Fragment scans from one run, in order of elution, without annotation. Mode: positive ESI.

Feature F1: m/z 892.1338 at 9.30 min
889.6536 (rel. 28)
737.5030 (rel. 24)
621.4213 (rel. 14)
563.3749 (rel. 19)
429.2846 (rel. 13)
302.2064 (rel. 27)
291.2214 (rel. 14)
273.1863 (rel. 44)
244.1670 (rel. 31)
233.1730 (rel. 29)
215.1473 (rel. 18)
186.1245 (rel. 37)
175.1314 (rel. 42)
117.0896 (rel. 100)
115.0749 (rel. 21)
101.0936 (rel. 16)
87.0428 (rel. 14)
81.0289 (rel. 14)

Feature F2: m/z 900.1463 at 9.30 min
900.1476 (rel. 100)
898.1596 (rel. 12)
897.6917 (rel. 14)
853.5970 (rel. 8)
815.5316 (rel. 7)
735.5355 (rel. 7)
679.4584 (rel. 12)
621.4225 (rel. 18)
564.3807 (rel. 8)
563.3864 (rel. 10)
505.3355 (rel. 12)
447.2921 (rel. 10)
389.2504 (rel. 13)
244.1706 (rel. 11)
175.1296 (rel. 9)
117.0901 (rel. 28)
101.0715 (rel. 6)
99.0782 (rel. 9)

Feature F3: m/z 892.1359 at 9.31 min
889.6566 (rel. 31)
621.4163 (rel. 19)
447.2913 (rel. 17)
389.2521 (rel. 18)
360.2517 (rel. 23)
331.2284 (rel. 31)
302.2108 (rel. 24)
273.1860 (rel. 64)
244.1648 (rel. 48)
233.1754 (rel. 43)
215.1441 (rel. 40)
186.1236 (rel. 38)
175.1314 (rel. 63)
157.1212 (rel. 30)
117.0897 (rel. 100)
115.0744 (rel. 32)
101.0956 (rel. 26)
99.0785 (rel. 20)

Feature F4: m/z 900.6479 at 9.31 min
900.6477 (rel. 100)
899.1362 (rel. 17)
898.6556 (rel. 23)
898.1649 (rel. 13)
897.6671 (rel. 24)
853.5823 (rel. 23)
795.5500 (rel. 19)
679.4647 (rel. 28)
621.4123 (rel. 16)
563.3823 (rel. 23)
505.3322 (rel. 15)
447.2937 (rel. 20)
389.2495 (rel. 25)
302.2071 (rel. 16)
291.2172 (rel. 15)
175.1346 (rel. 15)
117.0887 (rel. 43)
115.0751 (rel. 15)

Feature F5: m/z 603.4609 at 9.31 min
603.4600 (rel. 70)
601.5003 (rel. 9)
601.4357 (rel. 8)
601.4031 (rel. 5)
600.4630 (rel. 7)
447.2962 (rel. 5)
429.2839 (rel. 5)
409.7814 (rel. 4)
409.2632 (rel. 4)
371.2416 (rel. 4)
320.1911 (rel. 15)
319.1875 (rel. 100)
244.1661 (rel. 6)
215.1513 (rel. 6)
186.1236 (rel. 4)
175.1312 (rel. 6)
117.0922 (rel. 6)

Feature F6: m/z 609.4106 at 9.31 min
609.4144 (rel. 100)
607.4960 (rel. 7)
607.4474 (rel. 5)
606.4717 (rel. 8)
554.3750 (rel. 5)
503.3088 (rel. 6)
447.2910 (rel. 7)
409.2697 (rel. 4)
380.2452 (rel. 5)
369.2714 (rel. 7)
294.2426 (rel. 9)
267.1764 (rel. 7)
266.2459 (rel. 5)
237.2191 (rel. 5)
186.1240 (rel. 7)
157.1210 (rel. 6)
99.0799 (rel. 4)
81.0277 (rel. 8)

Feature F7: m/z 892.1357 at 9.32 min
889.6631 (rel. 43)
888.1111 (rel. 28)
621.4184 (rel. 27)
563.3813 (rel. 31)
447.3015 (rel. 28)
331.2319 (rel. 37)
302.2081 (rel. 40)
273.1852 (rel. 70)
244.1653 (rel. 53)
233.1749 (rel. 57)
215.1456 (rel. 55)
186.1240 (rel. 35)
175.1327 (rel. 89)
157.1052 (rel. 27)
117.0898 (rel. 100)
115.0748 (rel. 25)
87.0430 (rel. 26)
81.0310 (rel. 25)

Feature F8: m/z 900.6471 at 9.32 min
900.6514 (rel. 100)
899.1451 (rel. 18)
898.6473 (rel. 12)
897.6734 (rel. 19)
853.5789 (rel. 11)
795.5349 (rel. 12)
734.5386 (rel. 9)
679.4614 (rel. 9)
622.4236 (rel. 9)
621.4160 (rel. 14)
563.3726 (rel. 12)
505.3334 (rel. 15)
447.2899 (rel. 16)
389.2493 (rel. 9)
273.1859 (rel. 13)
233.1765 (rel. 10)
175.1304 (rel. 13)
117.0915 (rel. 21)

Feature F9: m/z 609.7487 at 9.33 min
609.7521 (rel. 100)
607.4669 (rel. 5)
589.4824 (rel. 5)
563.3780 (rel. 5)
505.3379 (rel. 6)
305.8725 (rel. 8)
295.1858 (rel. 5)
294.2450 (rel. 4)
277.2141 (rel. 4)
277.1733 (rel. 3)
267.1749 (rel. 4)
233.1768 (rel. 10)
215.1513 (rel. 4)
186.1224 (rel. 8)
175.1275 (rel. 5)
117.0903 (rel. 9)
87.0436 (rel. 5)
81.0292 (rel. 6)

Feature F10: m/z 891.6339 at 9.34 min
889.6589 (rel. 44)
888.1014 (rel. 48)
887.5992 (rel. 46)
679.4617 (rel. 40)
360.2481 (rel. 34)
331.2294 (rel. 36)
302.2083 (rel. 62)
273.1863 (rel. 85)
244.1671 (rel. 67)
233.1747 (rel. 62)
215.1448 (rel. 60)
186.1231 (rel. 44)
175.1315 (rel. 96)
157.1214 (rel. 37)
117.0903 (rel. 100)
115.0748 (rel. 38)
101.0949 (rel. 59)
99.0793 (rel. 49)

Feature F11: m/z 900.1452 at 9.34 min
900.1475 (rel. 100)
898.1646 (rel. 12)
897.6651 (rel. 17)
892.1292 (rel. 9)
853.5869 (rel. 15)
795.5460 (rel. 11)
737.4962 (rel. 13)
734.5364 (rel. 8)
679.4589 (rel. 23)
621.4236 (rel. 21)
563.3777 (rel. 14)
505.3365 (rel. 16)
447.2920 (rel. 11)
389.2518 (rel. 13)
233.1750 (rel. 13)
175.1318 (rel. 13)
117.0891 (rel. 25)
99.0783 (rel. 10)

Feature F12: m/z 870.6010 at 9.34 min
870.6060 (rel. 72)
868.1385 (rel. 15)
867.6207 (rel. 18)
867.5695 (rel. 15)
851.0695 (rel. 12)
850.5859 (rel. 12)
850.0717 (rel. 36)
849.5746 (rel. 29)
594.2818 (rel. 46)
593.2745 (rel. 100)
592.2710 (rel. 30)
534.2577 (rel. 21)
533.2581 (rel. 48)
389.2578 (rel. 11)
203.1268 (rel. 21)
117.0896 (rel. 29)
87.0423 (rel. 83)
81.0277 (rel. 12)

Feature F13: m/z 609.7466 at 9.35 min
609.7502 (rel. 100)
607.4630 (rel. 4)
589.4905 (rel. 4)
505.3457 (rel. 4)
447.2899 (rel. 4)
389.2545 (rel. 7)
331.2281 (rel. 4)
286.8575 (rel. 4)
273.1833 (rel. 6)
267.1737 (rel. 4)
247.8282 (rel. 9)
186.1246 (rel. 9)
175.1297 (rel. 7)
157.1071 (rel. 6)
117.0895 (rel. 9)
101.0952 (rel. 6)
99.0788 (rel. 7)
81.0280 (rel. 10)

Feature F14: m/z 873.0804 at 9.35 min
873.0809 (rel. 100)
871.5748 (rel. 43)
871.1052 (rel. 20)
870.6038 (rel. 31)
870.1015 (rel. 42)
869.5961 (rel. 4)
850.5759 (rel. 4)
850.0764 (rel. 6)
849.5743 (rel. 9)
594.2766 (rel. 7)
593.2776 (rel. 19)
534.2579 (rel. 5)
533.2615 (rel. 8)
461.2336 (rel. 3)
233.1734 (rel. 4)
203.1282 (rel. 3)
117.0877 (rel. 4)
87.0424 (rel. 19)

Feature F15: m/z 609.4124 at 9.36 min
609.4138 (rel. 100)
606.4144 (rel. 3)
589.4789 (rel. 3)
563.3807 (rel. 5)
503.3195 (rel. 3)
467.3086 (rel. 4)
447.3006 (rel. 3)
302.7100 (rel. 3)
295.1895 (rel. 4)
247.8310 (rel. 8)
244.1682 (rel. 4)
233.1771 (rel. 4)
215.1457 (rel. 3)
213.1096 (rel. 3)
186.1212 (rel. 3)
117.0889 (rel. 4)
99.0803 (rel. 7)
81.0282 (rel. 3)

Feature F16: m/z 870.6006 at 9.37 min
870.6053 (rel. 100)
868.6330 (rel. 17)
868.1219 (rel. 31)
867.6182 (rel. 21)
850.5843 (rel. 21)
850.0792 (rel. 34)
849.5730 (rel. 32)
594.2769 (rel. 24)
593.2725 (rel. 68)
592.2977 (rel. 13)
592.2603 (rel. 15)
533.2585 (rel. 57)
460.2260 (rel. 11)
203.1272 (rel. 16)
200.1217 (rel. 12)
117.0898 (rel. 30)
87.0420 (rel. 71)
81.0286 (rel. 13)

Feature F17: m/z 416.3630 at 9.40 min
416.3643 (rel. 100)
414.3089 (rel. 3)
388.2209 (rel. 2)
326.7747 (rel. 2)
312.7285 (rel. 3)
205.1214 (rel. 5)
191.1044 (rel. 7)
177.0910 (rel. 3)
152.0792 (rel. 18)
151.0753 (rel. 75)
150.0687 (rel. 10)
137.0618 (rel. 3)
123.0822 (rel. 3)
122.0722 (rel. 3)

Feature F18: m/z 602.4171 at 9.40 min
600.4301 (rel. 39)
599.4180 (rel. 47)
525.3468 (rel. 39)
505.3300 (rel. 33)
467.3142 (rel. 37)
447.2961 (rel. 72)
438.2874 (rel. 52)
409.2654 (rel. 41)
389.2502 (rel. 39)
317.1720 (rel. 56)
302.2076 (rel. 32)
247.8259 (rel. 75)
244.1679 (rel. 38)
215.1443 (rel. 57)
186.1253 (rel. 44)
175.1322 (rel. 55)
117.0895 (rel. 100)
81.0312 (rel. 64)

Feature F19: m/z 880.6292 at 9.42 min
878.9565 (rel. 28)
878.6323 (rel. 38)
877.6772 (rel. 22)
407.3016 (rel. 29)
320.2400 (rel. 26)
291.2146 (rel. 38)
262.1982 (rel. 21)
233.1751 (rel. 82)
224.1688 (rel. 19)
175.1329 (rel. 86)
159.1368 (rel. 22)
157.1211 (rel. 37)
117.0890 (rel. 100)
115.0744 (rel. 55)
108.0842 (rel. 23)
101.0951 (rel. 18)
99.0783 (rel. 90)
87.0433 (rel. 31)

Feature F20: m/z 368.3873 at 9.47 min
368.3882 (rel. 100)
366.1375 (rel. 22)
365.1422 (rel. 2)
358.2350 (rel. 1)
346.1974 (rel. 1)
333.7421 (rel. 1)
327.0801 (rel. 1)
320.2610 (rel. 1)
295.1543 (rel. 1)
293.1604 (rel. 1)
270.2815 (rel. 1)
238.1373 (rel. 1)
197.0584 (rel. 1)
171.8663 (rel. 1)
147.1039 (rel. 1)
116.1021 (rel. 1)
102.0884 (rel. 2)
75.0540 (rel. 1)

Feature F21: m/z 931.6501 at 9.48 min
931.6483 (rel. 100)
929.6582 (rel. 23)
929.1810 (rel. 11)
928.6574 (rel. 7)
928.1678 (rel. 3)
927.6869 (rel. 3)
927.5977 (rel. 3)
799.5271 (rel. 2)
796.5484 (rel. 6)
795.5505 (rel. 4)
679.4557 (rel. 3)
447.2919 (rel. 3)
389.2459 (rel. 2)
387.2343 (rel. 2)
273.1855 (rel. 3)
214.1386 (rel. 3)
175.1315 (rel. 3)
117.0894 (rel. 4)

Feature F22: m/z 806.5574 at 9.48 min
806.5546 (rel. 100)
804.5947 (rel. 16)
804.0630 (rel. 10)
803.5817 (rel. 12)
803.2032 (rel. 5)
802.5909 (rel. 9)
494.3864 (rel. 14)
493.3867 (rel. 32)
381.2601 (rel. 5)
365.1329 (rel. 4)
337.1024 (rel. 7)
273.1821 (rel. 7)
233.1700 (rel. 5)
186.1231 (rel. 6)
119.0805 (rel. 4)
115.0771 (rel. 4)
99.0789 (rel. 5)
87.0412 (rel. 10)

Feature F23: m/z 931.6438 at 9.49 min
931.6454 (rel. 100)
929.6716 (rel. 21)
929.1666 (rel. 14)
928.6559 (rel. 3)
928.1570 (rel. 4)
927.6757 (rel. 4)
880.2717 (rel. 2)
795.5421 (rel. 2)
737.5123 (rel. 3)
505.3320 (rel. 3)
447.2905 (rel. 3)
389.2523 (rel. 3)
215.1473 (rel. 2)
191.1510 (rel. 2)
175.1352 (rel. 3)
117.0894 (rel. 5)
101.0968 (rel. 2)
99.0797 (rel. 3)

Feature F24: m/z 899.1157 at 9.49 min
899.1196 (rel. 100)
897.6011 (rel. 8)
897.1458 (rel. 22)
896.6462 (rel. 29)
879.6332 (rel. 10)
879.0914 (rel. 21)
878.5972 (rel. 33)
841.9141 (rel. 9)
841.5854 (rel. 11)
737.4890 (rel. 8)
505.3378 (rel. 8)
487.3307 (rel. 10)
447.2920 (rel. 10)
229.1463 (rel. 10)
175.1316 (rel. 10)
115.0778 (rel. 9)
99.0791 (rel. 13)
87.0429 (rel. 36)

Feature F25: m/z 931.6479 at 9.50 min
931.6458 (rel. 100)
929.6694 (rel. 19)
929.1719 (rel. 20)
928.6614 (rel. 5)
928.1371 (rel. 3)
927.6817 (rel. 2)
795.5343 (rel. 3)
680.4597 (rel. 3)
679.4602 (rel. 4)
621.4276 (rel. 3)
563.3798 (rel. 2)
505.3324 (rel. 3)
447.2975 (rel. 3)
389.2455 (rel. 2)
244.1635 (rel. 2)
233.1745 (rel. 2)
117.0872 (rel. 4)
99.0790 (rel. 2)

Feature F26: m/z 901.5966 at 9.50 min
901.5998 (rel. 100)
899.6235 (rel. 35)
899.1230 (rel. 29)
898.6627 (rel. 2)
898.1536 (rel. 2)
879.5988 (rel. 4)
879.0944 (rel. 11)
878.5989 (rel. 10)
841.9080 (rel. 2)
795.5411 (rel. 2)
261.1682 (rel. 2)
200.1214 (rel. 3)
175.1314 (rel. 3)
145.0836 (rel. 2)
117.0898 (rel. 3)
115.0746 (rel. 3)
101.0953 (rel. 2)
87.0431 (rel. 11)

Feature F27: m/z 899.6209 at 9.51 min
899.6212 (rel. 100)
898.1073 (rel. 10)
897.6422 (rel. 31)
897.1518 (rel. 23)
896.6517 (rel. 19)
895.1223 (rel. 7)
880.1028 (rel. 7)
879.5965 (rel. 20)
879.0973 (rel. 26)
878.5920 (rel. 25)
841.9161 (rel. 7)
737.4885 (rel. 7)
399.2300 (rel. 9)
203.1233 (rel. 12)
117.0899 (rel. 7)
88.0448 (rel. 12)
87.0428 (rel. 78)
81.0305 (rel. 12)

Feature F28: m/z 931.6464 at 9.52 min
931.6458 (rel. 100)
930.0964 (rel. 2)
929.6646 (rel. 19)
929.5483 (rel. 2)
929.1682 (rel. 20)
928.6666 (rel. 5)
928.1641 (rel. 3)
927.6855 (rel. 2)
927.6421 (rel. 1)
911.6434 (rel. 1)
853.5879 (rel. 2)
795.5388 (rel. 2)
737.4941 (rel. 2)
389.2516 (rel. 2)
233.1707 (rel. 2)
175.1339 (rel. 3)
117.0918 (rel. 2)
99.0791 (rel. 2)

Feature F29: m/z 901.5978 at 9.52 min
901.5988 (rel. 100)
899.6217 (rel. 28)
899.2673 (rel. 3)
899.1226 (rel. 28)
898.6644 (rel. 2)
897.6439 (rel. 4)
880.1009 (rel. 3)
879.6014 (rel. 4)
879.0994 (rel. 6)
878.5984 (rel. 11)
649.4205 (rel. 2)
475.2900 (rel. 2)
417.2446 (rel. 2)
359.2116 (rel. 3)
203.1250 (rel. 2)
175.1283 (rel. 2)
117.0887 (rel. 3)
87.0428 (rel. 22)

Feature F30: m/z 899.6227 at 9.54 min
899.6230 (rel. 100)
897.6494 (rel. 20)
897.1406 (rel. 17)
896.6478 (rel. 25)
895.6632 (rel. 6)
895.6073 (rel. 9)
880.1022 (rel. 13)
879.5903 (rel. 19)
879.1022 (rel. 33)
878.5935 (rel. 30)
853.5845 (rel. 6)
841.9186 (rel. 12)
417.2470 (rel. 6)
359.1962 (rel. 7)
203.1245 (rel. 8)
99.0792 (rel. 11)
88.0443 (rel. 5)
87.0417 (rel. 63)

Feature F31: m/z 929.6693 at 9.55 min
929.6695 (rel. 100)
928.1630 (rel. 13)
927.6945 (rel. 12)
927.1932 (rel. 8)
926.6927 (rel. 18)
853.5780 (rel. 6)
795.5397 (rel. 8)
737.5097 (rel. 13)
679.4572 (rel. 12)
621.4122 (rel. 9)
505.3320 (rel. 11)
447.2951 (rel. 9)
389.2500 (rel. 10)
244.1641 (rel. 6)
233.1721 (rel. 8)
186.1218 (rel. 6)
175.1315 (rel. 8)
117.0897 (rel. 15)

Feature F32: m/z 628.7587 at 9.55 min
628.7606 (rel. 100)
626.5038 (rel. 5)
625.5016 (rel. 11)
564.3741 (rel. 3)
563.3738 (rel. 3)
389.2477 (rel. 4)
380.2469 (rel. 3)
345.1998 (rel. 4)
317.1708 (rel. 11)
273.1904 (rel. 4)
267.1772 (rel. 4)
247.8289 (rel. 3)
215.1452 (rel. 3)
186.1199 (rel. 4)
175.1339 (rel. 4)
117.0902 (rel. 6)
99.0803 (rel. 3)
81.0286 (rel. 7)

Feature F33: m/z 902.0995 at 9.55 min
902.1001 (rel. 100)
900.1228 (rel. 13)
899.6279 (rel. 26)
899.2928 (rel. 2)
899.1218 (rel. 30)
898.9645 (rel. 2)
898.6484 (rel. 3)
897.6426 (rel. 2)
879.5908 (rel. 4)
879.0925 (rel. 8)
878.5977 (rel. 10)
856.1036 (rel. 3)
707.4491 (rel. 2)
587.5433 (rel. 2)
417.2454 (rel. 2)
203.1274 (rel. 2)
117.0864 (rel. 2)
87.0425 (rel. 14)

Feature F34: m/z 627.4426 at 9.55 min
627.4450 (rel. 41)
625.4929 (rel. 60)
505.3317 (rel. 30)
447.2919 (rel. 34)
438.2884 (rel. 28)
389.2485 (rel. 18)
380.2515 (rel. 20)
345.2020 (rel. 20)
318.1687 (rel. 19)
317.1720 (rel. 100)
305.8781 (rel. 21)
267.1711 (rel. 22)
247.8295 (rel. 38)
215.1465 (rel. 19)
186.1244 (rel. 28)
175.1336 (rel. 34)
117.0916 (rel. 70)
81.0295 (rel. 33)

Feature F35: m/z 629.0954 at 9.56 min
629.0961 (rel. 100)
627.4799 (rel. 4)
627.4506 (rel. 4)
626.4987 (rel. 4)
625.4966 (rel. 4)
621.4268 (rel. 3)
505.3354 (rel. 3)
317.1732 (rel. 12)
267.1791 (rel. 4)
248.1645 (rel. 4)
247.8318 (rel. 4)
244.1665 (rel. 3)
215.1421 (rel. 3)
186.1245 (rel. 6)
157.1030 (rel. 3)
117.0902 (rel. 6)
99.0788 (rel. 5)
81.0298 (rel. 4)

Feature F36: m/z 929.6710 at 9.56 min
929.6703 (rel. 100)
927.6903 (rel. 8)
926.6975 (rel. 8)
911.6248 (rel. 9)
853.5821 (rel. 10)
795.5484 (rel. 15)
737.5005 (rel. 16)
679.4571 (rel. 19)
621.4138 (rel. 19)
564.3802 (rel. 8)
563.3735 (rel. 13)
505.3319 (rel. 14)
447.2910 (rel. 8)
389.2510 (rel. 13)
175.1311 (rel. 10)
157.1198 (rel. 9)
117.0901 (rel. 19)
99.0793 (rel. 8)

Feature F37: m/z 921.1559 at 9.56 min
917.6251 (rel. 59)
917.1232 (rel. 74)
916.6224 (rel. 31)
795.5483 (rel. 32)
789.9902 (rel. 71)
737.5027 (rel. 52)
677.9783 (rel. 57)
621.4232 (rel. 34)
565.9600 (rel. 39)
563.3763 (rel. 39)
447.2941 (rel. 32)
302.2117 (rel. 41)
273.1856 (rel. 67)
233.1755 (rel. 49)
175.1323 (rel. 77)
117.0904 (rel. 100)
115.0743 (rel. 37)
99.0791 (rel. 49)

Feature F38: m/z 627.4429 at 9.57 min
625.5016 (rel. 81)
621.4200 (rel. 16)
563.3776 (rel. 14)
505.3376 (rel. 18)
447.2849 (rel. 25)
409.2635 (rel. 15)
389.2573 (rel. 14)
325.2198 (rel. 22)
318.1759 (rel. 17)
317.1708 (rel. 100)
305.8702 (rel. 17)
247.8279 (rel. 21)
244.1698 (rel. 19)
233.1752 (rel. 14)
215.1467 (rel. 14)
186.1243 (rel. 31)
117.0909 (rel. 41)
81.0285 (rel. 16)

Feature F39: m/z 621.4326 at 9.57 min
619.4164 (rel. 39)
619.3640 (rel. 100)
618.7440 (rel. 27)
574.3869 (rel. 33)
563.3756 (rel. 45)
505.3331 (rel. 30)
467.3118 (rel. 49)
438.2964 (rel. 38)
389.2490 (rel. 29)
380.2439 (rel. 48)
302.7130 (rel. 25)
248.1624 (rel. 31)
247.8291 (rel. 45)
244.1647 (rel. 28)
175.1323 (rel. 38)
117.0895 (rel. 50)
99.0786 (rel. 26)
81.0284 (rel. 62)

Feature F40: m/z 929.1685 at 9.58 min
929.1685 (rel. 100)
927.1970 (rel. 10)
926.6912 (rel. 10)
921.1497 (rel. 7)
853.5861 (rel. 9)
796.5516 (rel. 6)
795.5400 (rel. 8)
738.4993 (rel. 7)
737.4995 (rel. 10)
679.4628 (rel. 14)
622.4170 (rel. 5)
621.4156 (rel. 10)
563.3734 (rel. 11)
505.3316 (rel. 10)
447.2954 (rel. 11)
389.2538 (rel. 9)
175.1317 (rel. 8)
117.0894 (rel. 10)

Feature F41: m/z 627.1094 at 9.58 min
625.5001 (rel. 62)
621.4163 (rel. 17)
467.3062 (rel. 10)
447.2914 (rel. 15)
389.2500 (rel. 15)
345.2108 (rel. 10)
318.1732 (rel. 23)
317.1709 (rel. 100)
295.1892 (rel. 13)
273.1863 (rel. 10)
267.1758 (rel. 10)
247.8296 (rel. 14)
244.1649 (rel. 11)
195.1028 (rel. 10)
175.1306 (rel. 10)
117.0884 (rel. 28)
99.0784 (rel. 11)
87.0420 (rel. 10)

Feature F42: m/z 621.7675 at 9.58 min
619.4834 (rel. 59)
619.4406 (rel. 66)
619.3732 (rel. 100)
505.3350 (rel. 42)
447.2961 (rel. 75)
438.2885 (rel. 50)
409.2625 (rel. 58)
389.2470 (rel. 60)
267.1786 (rel. 42)
247.8306 (rel. 65)
233.1778 (rel. 41)
215.1422 (rel. 45)
186.1248 (rel. 44)
175.1257 (rel. 46)
157.1182 (rel. 37)
157.1042 (rel. 40)
117.0905 (rel. 81)
81.0290 (rel. 81)

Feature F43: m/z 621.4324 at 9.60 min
619.4408 (rel. 50)
619.3687 (rel. 100)
563.3754 (rel. 39)
467.3101 (rel. 44)
447.2929 (rel. 50)
438.7902 (rel. 32)
438.2881 (rel. 54)
389.2553 (rel. 50)
273.1848 (rel. 49)
267.1794 (rel. 42)
248.1642 (rel. 49)
244.1607 (rel. 33)
227.1994 (rel. 33)
215.1449 (rel. 37)
186.1258 (rel. 72)
175.1289 (rel. 31)
117.0905 (rel. 63)
101.0948 (rel. 34)

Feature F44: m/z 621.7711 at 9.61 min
619.4922 (rel. 25)
619.4341 (rel. 41)
619.3694 (rel. 100)
505.3306 (rel. 31)
467.3115 (rel. 27)
447.2959 (rel. 28)
438.2863 (rel. 32)
409.2620 (rel. 32)
389.2510 (rel. 38)
286.8615 (rel. 25)
267.1750 (rel. 31)
247.8320 (rel. 44)
233.1758 (rel. 23)
227.2001 (rel. 37)
186.1214 (rel. 35)
117.0899 (rel. 88)
99.0799 (rel. 23)
81.0297 (rel. 34)

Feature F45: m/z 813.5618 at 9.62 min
813.5713 (rel. 100)
811.6135 (rel. 13)
811.5634 (rel. 8)
810.5684 (rel. 5)
809.5904 (rel. 7)
536.2712 (rel. 25)
535.2707 (rel. 42)
534.2635 (rel. 17)
507.2762 (rel. 5)
461.2372 (rel. 6)
447.2182 (rel. 8)
235.1565 (rel. 5)
206.1380 (rel. 5)
157.1212 (rel. 8)
117.0877 (rel. 5)
99.0775 (rel. 6)
87.0453 (rel. 6)
81.0285 (rel. 4)

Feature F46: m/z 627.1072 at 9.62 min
625.4985 (rel. 100)
621.4214 (rel. 17)
505.3355 (rel. 12)
447.3003 (rel. 22)
389.2474 (rel. 16)
331.2225 (rel. 14)
318.1772 (rel. 15)
317.1732 (rel. 91)
306.2074 (rel. 11)
267.1791 (rel. 19)
247.8296 (rel. 24)
233.1713 (rel. 13)
215.1466 (rel. 11)
186.1223 (rel. 22)
175.1330 (rel. 13)
117.0889 (rel. 14)
101.0944 (rel. 14)
81.0290 (rel. 12)

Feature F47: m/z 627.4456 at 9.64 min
625.5002 (rel. 100)
621.4257 (rel. 10)
563.3761 (rel. 7)
505.3347 (rel. 7)
447.2955 (rel. 11)
389.2461 (rel. 18)
345.2076 (rel. 8)
317.1701 (rel. 26)
306.2103 (rel. 6)
305.8732 (rel. 10)
267.1766 (rel. 12)
247.8286 (rel. 11)
244.1658 (rel. 15)
186.1249 (rel. 12)
157.1190 (rel. 6)
117.0894 (rel. 13)
99.0801 (rel. 7)
81.0303 (rel. 7)

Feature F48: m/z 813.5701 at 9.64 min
813.5687 (rel. 100)
811.6191 (rel. 12)
811.5602 (rel. 9)
810.6033 (rel. 6)
536.2714 (rel. 26)
535.2683 (rel. 76)
534.2647 (rel. 17)
507.2732 (rel. 8)
503.3004 (rel. 5)
447.2159 (rel. 13)
435.2538 (rel. 5)
434.2439 (rel. 4)
429.2780 (rel. 4)
235.1582 (rel. 6)
157.1208 (rel. 12)
117.0885 (rel. 4)
99.0799 (rel. 6)
87.0423 (rel. 6)

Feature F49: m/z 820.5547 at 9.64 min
820.5559 (rel. 100)
818.5853 (rel. 32)
818.0798 (rel. 28)
817.6166 (rel. 9)
817.0821 (rel. 8)
816.5640 (rel. 5)
816.0643 (rel. 7)
798.5754 (rel. 7)
798.0602 (rel. 5)
797.5503 (rel. 5)
764.8568 (rel. 5)
764.5151 (rel. 11)
262.1922 (rel. 6)
233.1761 (rel. 8)
157.1209 (rel. 9)
117.0892 (rel. 10)
115.0718 (rel. 8)
99.0804 (rel. 14)

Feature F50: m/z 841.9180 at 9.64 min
841.9127 (rel. 100)
840.2723 (rel. 15)
839.9359 (rel. 22)
839.6250 (rel. 11)
839.5507 (rel. 6)
839.2426 (rel. 6)
838.9529 (rel. 7)
838.6016 (rel. 9)
783.2008 (rel. 6)
782.8673 (rel. 6)
619.4039 (rel. 6)
554.3624 (rel. 7)
525.3581 (rel. 9)
447.2906 (rel. 9)
389.2557 (rel. 8)
233.1787 (rel. 9)
117.0898 (rel. 7)
87.0426 (rel. 8)

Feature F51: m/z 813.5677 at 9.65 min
813.5717 (rel. 100)
812.0640 (rel. 7)
811.6085 (rel. 7)
809.5752 (rel. 6)
537.2755 (rel. 6)
536.2759 (rel. 17)
535.2691 (rel. 68)
534.2629 (rel. 16)
508.2734 (rel. 7)
507.2801 (rel. 11)
461.2357 (rel. 8)
447.2182 (rel. 14)
435.2417 (rel. 6)
434.2457 (rel. 5)
206.1390 (rel. 7)
175.1325 (rel. 6)
157.1215 (rel. 6)
99.0782 (rel. 6)

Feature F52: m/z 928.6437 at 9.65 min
928.6407 (rel. 100)
926.6802 (rel. 39)
911.6212 (rel. 21)
908.6151 (rel. 19)
908.1152 (rel. 21)
907.6168 (rel. 20)
853.5875 (rel. 20)
795.5414 (rel. 35)
737.5052 (rel. 30)
679.4597 (rel. 32)
621.4160 (rel. 25)
505.3315 (rel. 23)
447.2943 (rel. 31)
389.2436 (rel. 26)
313.1982 (rel. 21)
175.1328 (rel. 23)
117.0902 (rel. 22)
87.0446 (rel. 49)

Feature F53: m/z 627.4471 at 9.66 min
625.5038 (rel. 100)
624.4570 (rel. 10)
622.4297 (rel. 8)
621.4172 (rel. 9)
563.3782 (rel. 8)
438.2907 (rel. 8)
389.2479 (rel. 8)
331.2125 (rel. 7)
317.1723 (rel. 18)
313.1964 (rel. 8)
306.2055 (rel. 10)
305.8721 (rel. 10)
273.1923 (rel. 8)
267.1772 (rel. 9)
247.8290 (rel. 7)
175.1334 (rel. 16)
117.0906 (rel. 8)
87.0425 (rel. 7)

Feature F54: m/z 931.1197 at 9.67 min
931.1216 (rel. 100)
929.1564 (rel. 37)
928.6404 (rel. 27)
928.1406 (rel. 19)
908.1191 (rel. 7)
907.6106 (rel. 6)
853.5861 (rel. 4)
795.5417 (rel. 4)
737.4977 (rel. 7)
679.4691 (rel. 6)
622.4203 (rel. 4)
621.4178 (rel. 5)
447.2907 (rel. 6)
389.2495 (rel. 5)
233.1754 (rel. 5)
175.1315 (rel. 5)
117.0892 (rel. 7)
87.0425 (rel. 9)

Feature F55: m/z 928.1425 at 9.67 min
928.1411 (rel. 100)
926.1727 (rel. 20)
925.6480 (rel. 16)
920.6609 (rel. 15)
909.1193 (rel. 15)
908.6168 (rel. 24)
908.1141 (rel. 37)
907.6175 (rel. 38)
853.5867 (rel. 19)
795.5342 (rel. 16)
737.4950 (rel. 24)
679.4622 (rel. 30)
563.3776 (rel. 17)
447.2869 (rel. 15)
389.2467 (rel. 17)
313.1964 (rel. 15)
117.0904 (rel. 31)
87.0427 (rel. 58)

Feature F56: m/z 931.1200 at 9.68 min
931.1232 (rel. 100)
929.5500 (rel. 3)
929.1632 (rel. 36)
928.6485 (rel. 30)
928.1423 (rel. 31)
927.6825 (rel. 4)
927.1852 (rel. 3)
908.6217 (rel. 2)
908.1284 (rel. 4)
907.6182 (rel. 6)
795.5460 (rel. 2)
737.5049 (rel. 3)
679.4598 (rel. 5)
621.4246 (rel. 3)
233.1715 (rel. 3)
175.1320 (rel. 3)
117.0889 (rel. 2)
87.0426 (rel. 8)

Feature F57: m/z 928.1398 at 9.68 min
928.1392 (rel. 100)
926.1612 (rel. 17)
925.6742 (rel. 34)
911.6226 (rel. 19)
909.1191 (rel. 18)
908.6196 (rel. 23)
908.1223 (rel. 37)
907.6138 (rel. 58)
795.5410 (rel. 22)
737.4966 (rel. 13)
679.4601 (rel. 22)
621.4150 (rel. 21)
563.3730 (rel. 33)
505.3339 (rel. 17)
447.2898 (rel. 13)
203.1289 (rel. 17)
117.0901 (rel. 34)
87.0426 (rel. 83)

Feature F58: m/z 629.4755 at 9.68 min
629.4744 (rel. 100)
627.4988 (rel. 8)
627.4523 (rel. 7)
626.5000 (rel. 16)
626.4401 (rel. 4)
621.4284 (rel. 8)
447.2998 (rel. 4)
346.2034 (rel. 4)
345.2057 (rel. 10)
318.1767 (rel. 15)
317.1720 (rel. 94)
306.2108 (rel. 4)
286.8641 (rel. 3)
267.1743 (rel. 4)
247.8257 (rel. 6)
157.1021 (rel. 5)
101.0693 (rel. 4)
81.0288 (rel. 4)

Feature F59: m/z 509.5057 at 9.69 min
509.5074 (rel. 74)
427.3393 (rel. 5)
310.3040 (rel. 10)
299.3031 (rel. 13)
284.2922 (rel. 4)
283.2840 (rel. 26)
282.2791 (rel. 100)
281.2932 (rel. 13)
271.2782 (rel. 12)
256.2980 (rel. 4)
256.2275 (rel. 6)
255.2531 (rel. 15)
254.2455 (rel. 63)
253.2640 (rel. 11)
226.2138 (rel. 10)
190.8813 (rel. 4)
142.9375 (rel. 36)
142.9142 (rel. 5)

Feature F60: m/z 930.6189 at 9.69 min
930.6193 (rel. 100)
928.6489 (rel. 33)
928.1455 (rel. 33)
927.9523 (rel. 2)
927.6519 (rel. 3)
926.6763 (rel. 2)
911.6252 (rel. 2)
908.6268 (rel. 3)
908.1159 (rel. 6)
907.6137 (rel. 7)
795.5426 (rel. 2)
737.4993 (rel. 3)
679.4531 (rel. 3)
621.4158 (rel. 3)
261.1686 (rel. 2)
175.1322 (rel. 2)
117.0901 (rel. 2)
87.0425 (rel. 7)

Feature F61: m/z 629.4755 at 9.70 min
629.4703 (rel. 99)
627.5007 (rel. 10)
627.4583 (rel. 11)
626.5042 (rel. 14)
626.4629 (rel. 6)
625.5161 (rel. 3)
563.3773 (rel. 6)
447.2966 (rel. 4)
438.7808 (rel. 4)
437.2745 (rel. 4)
345.2019 (rel. 6)
318.1739 (rel. 19)
317.1715 (rel. 100)
248.1674 (rel. 9)
244.1647 (rel. 4)
233.1793 (rel. 5)
117.0913 (rel. 5)
81.0286 (rel. 5)

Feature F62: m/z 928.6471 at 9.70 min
928.6469 (rel. 100)
926.6676 (rel. 15)
926.1660 (rel. 17)
925.6707 (rel. 18)
908.6381 (rel. 15)
908.1196 (rel. 27)
907.6176 (rel. 15)
878.5935 (rel. 7)
795.5368 (rel. 6)
737.5235 (rel. 5)
679.4617 (rel. 14)
563.3689 (rel. 10)
447.2862 (rel. 8)
203.1263 (rel. 16)
175.1311 (rel. 9)
117.0900 (rel. 10)
87.0423 (rel. 52)
81.0289 (rel. 12)

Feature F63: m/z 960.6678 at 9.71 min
960.6688 (rel. 100)
958.6926 (rel. 22)
958.3184 (rel. 2)
958.1932 (rel. 20)
958.0121 (rel. 2)
957.6921 (rel. 5)
957.1754 (rel. 4)
956.9747 (rel. 2)
956.7070 (rel. 2)
737.5028 (rel. 2)
563.3634 (rel. 2)
505.3337 (rel. 2)
302.2077 (rel. 2)
175.1317 (rel. 3)
117.0900 (rel. 2)
115.0746 (rel. 2)
99.0780 (rel. 2)
81.0294 (rel. 2)

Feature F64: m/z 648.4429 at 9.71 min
648.4413 (rel. 100)
646.5149 (rel. 5)
646.4339 (rel. 5)
645.4989 (rel. 9)
608.4272 (rel. 5)
505.3342 (rel. 4)
447.2902 (rel. 7)
409.7729 (rel. 4)
338.1044 (rel. 7)
337.1030 (rel. 63)
305.8760 (rel. 6)
273.1856 (rel. 7)
247.8278 (rel. 7)
236.9477 (rel. 5)
175.1326 (rel. 6)
117.0894 (rel. 6)
101.0699 (rel. 5)
99.0793 (rel. 5)

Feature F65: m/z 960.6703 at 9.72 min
960.6693 (rel. 100)
958.6891 (rel. 20)
958.1918 (rel. 21)
957.6882 (rel. 5)
957.6230 (rel. 2)
957.1801 (rel. 4)
911.6143 (rel. 2)
795.5424 (rel. 3)
738.4977 (rel. 1)
737.4966 (rel. 2)
679.4637 (rel. 2)
621.4144 (rel. 3)
505.3285 (rel. 1)
447.2917 (rel. 2)
389.2502 (rel. 2)
233.1629 (rel. 1)
175.1306 (rel. 2)
117.0894 (rel. 4)

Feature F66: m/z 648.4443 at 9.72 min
648.4429 (rel. 100)
646.4593 (rel. 4)
645.4968 (rel. 5)
609.4215 (rel. 3)
608.4177 (rel. 6)
563.3809 (rel. 3)
496.3286 (rel. 3)
447.2885 (rel. 3)
409.2581 (rel. 3)
380.2478 (rel. 5)
338.1076 (rel. 8)
337.1028 (rel. 43)
273.1840 (rel. 3)
267.1765 (rel. 3)
215.1486 (rel. 3)
157.0998 (rel. 3)
117.0902 (rel. 8)
81.0295 (rel. 3)

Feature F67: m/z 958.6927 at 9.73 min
958.6956 (rel. 100)
957.1723 (rel. 39)
955.6659 (rel. 20)
853.5986 (rel. 14)
795.5432 (rel. 18)
737.5083 (rel. 26)
679.4684 (rel. 14)
621.4194 (rel. 24)
563.3787 (rel. 15)
505.3339 (rel. 21)
447.2982 (rel. 20)
429.2612 (rel. 13)
389.2487 (rel. 17)
337.1087 (rel. 13)
273.1877 (rel. 15)
233.1750 (rel. 14)
175.1385 (rel. 18)
117.0889 (rel. 24)

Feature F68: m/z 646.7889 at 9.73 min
646.7924 (rel. 15)
644.4623 (rel. 15)
643.4833 (rel. 13)
608.4182 (rel. 15)
524.3389 (rel. 13)
505.3311 (rel. 19)
438.2735 (rel. 18)
389.2491 (rel. 20)
380.2408 (rel. 15)
337.1042 (rel. 100)
305.8694 (rel. 15)
273.1805 (rel. 16)
247.8274 (rel. 29)
244.1704 (rel. 18)
186.1222 (rel. 35)
117.0887 (rel. 17)
99.0785 (rel. 13)
81.0312 (rel. 15)

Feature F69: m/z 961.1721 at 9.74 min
961.1691 (rel. 100)
959.6636 (rel. 17)
959.1889 (rel. 12)
959.1167 (rel. 2)
958.6849 (rel. 18)
958.1879 (rel. 18)
957.9905 (rel. 2)
957.6788 (rel. 3)
957.3365 (rel. 1)
957.1810 (rel. 2)
853.5964 (rel. 1)
795.5375 (rel. 2)
737.5162 (rel. 1)
679.4556 (rel. 2)
563.3780 (rel. 2)
447.2940 (rel. 1)
389.2511 (rel. 1)
117.0898 (rel. 2)

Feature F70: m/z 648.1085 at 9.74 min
648.1082 (rel. 100)
646.4429 (rel. 4)
645.5084 (rel. 5)
621.4243 (rel. 4)
505.3337 (rel. 3)
447.2855 (rel. 3)
361.2365 (rel. 3)
337.1034 (rel. 24)
305.8736 (rel. 6)
267.1767 (rel. 3)
244.1654 (rel. 4)
233.1701 (rel. 3)
215.1468 (rel. 4)
186.1247 (rel. 3)
175.1298 (rel. 3)
117.0888 (rel. 3)
99.0787 (rel. 3)
81.0298 (rel. 3)

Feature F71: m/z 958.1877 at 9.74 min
958.1834 (rel. 100)
955.7310 (rel. 10)
955.6868 (rel. 12)
853.5881 (rel. 18)
795.5477 (rel. 16)
793.5344 (rel. 9)
738.5082 (rel. 9)
737.5009 (rel. 13)
680.4604 (rel. 13)
679.4555 (rel. 28)
621.4232 (rel. 19)
563.3804 (rel. 21)
505.3372 (rel. 10)
389.2558 (rel. 9)
233.1732 (rel. 9)
175.1324 (rel. 17)
117.0912 (rel. 24)
115.0760 (rel. 11)

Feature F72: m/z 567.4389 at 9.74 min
567.4378 (rel. 100)
565.5672 (rel. 21)
327.3363 (rel. 10)
326.2682 (rel. 5)
311.3114 (rel. 10)
310.3112 (rel. 50)
309.3289 (rel. 9)
302.3096 (rel. 7)
299.3075 (rel. 13)
284.2888 (rel. 5)
284.1709 (rel. 12)
283.2814 (rel. 9)
283.1680 (rel. 38)
282.2795 (rel. 39)
281.2923 (rel. 7)
164.9227 (rel. 11)
145.0978 (rel. 4)
133.9749 (rel. 5)

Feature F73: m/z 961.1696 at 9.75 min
961.1687 (rel. 100)
959.6597 (rel. 16)
959.1932 (rel. 10)
958.6924 (rel. 19)
958.1918 (rel. 15)
957.6700 (rel. 3)
957.2047 (rel. 2)
950.1769 (rel. 1)
853.5793 (rel. 1)
795.5531 (rel. 1)
738.5129 (rel. 1)
737.5089 (rel. 2)
679.4588 (rel. 2)
621.4228 (rel. 2)
563.3793 (rel. 2)
505.3285 (rel. 1)
389.2650 (rel. 2)
117.0903 (rel. 2)

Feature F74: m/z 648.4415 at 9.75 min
648.4438 (rel. 100)
621.4177 (rel. 4)
505.3332 (rel. 4)
447.2944 (rel. 3)
438.2918 (rel. 4)
361.2316 (rel. 3)
337.1025 (rel. 22)
313.2023 (rel. 4)
306.2079 (rel. 3)
305.8722 (rel. 3)
267.1747 (rel. 4)
247.8331 (rel. 6)
233.1752 (rel. 3)
215.1420 (rel. 3)
186.1205 (rel. 4)
175.1311 (rel. 4)
117.0890 (rel. 5)
101.0695 (rel. 8)

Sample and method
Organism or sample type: Homo sapiens
Acquired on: maXis
Study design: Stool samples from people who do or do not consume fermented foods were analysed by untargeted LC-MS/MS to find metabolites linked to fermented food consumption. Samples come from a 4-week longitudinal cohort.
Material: feces
Data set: Danone fermentation study
